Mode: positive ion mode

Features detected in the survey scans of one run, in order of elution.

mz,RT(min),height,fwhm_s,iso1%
209.066,4.90,1.1e2,9,-
513.085,4.90,1.0e2,6,-
1073.147,4.90,6.9e1,4,-
441.127,4.90,6.9e1,5,-
503.109,4.90,5.7e1,5,-
601.059,4.90,5.0e1,3,61
1043.193,4.90,4.2e1,3,-
695.142,4.90,3.7e1,4,70
366.029,4.90,3.4e1,4,-
147.042,4.90,3.1e1,4,-
350.004,4.91,1.3e2,6,-
356.071,4.91,3.4e1,4,-
436.172,4.92,1.1e2,4,-
239.087,4.92,9.7e1,4,-
814.166,4.92,3.0e1,4,-
251.183,4.93,5.6e1,6,-
457.102,4.93,3.1e1,4,-
450.183,4.94,4.8e1,5,-
102.014,4.94,3.2e1,4,-
679.145,4.96,6.0e1,5,-
254.083,4.96,3.8e1,4,-
251.178,4.96,3.3e1,5,-
339.068,4.97,1.0e2,5,-
699.190,4.97,6.5e1,3,-
229.970,4.97,4.2e1,4,-
386.133,4.97,3.3e1,3,-
561.155,4.97,3.1e1,3,-
365.038,4.98,1.4e2,10,23
372.116,4.98,6.0e1,6,-
733.066,4.98,4.5e1,4,-
704.140,4.98,3.2e1,3,-
436.016,4.99,1.5e2,4,35
393.996,4.99,8.2e1,8,-
719.090,4.99,7.7e1,5,-
372.123,4.99,6.9e1,5,-
739.080,4.99,3.4e1,3,-
154.989,5.02,3.0e1,12,-
341.131,5.05,4.2e1,4,-
182.187,5.06,7.9e1,5,-
303.049,5.10,4.4e1,3,-
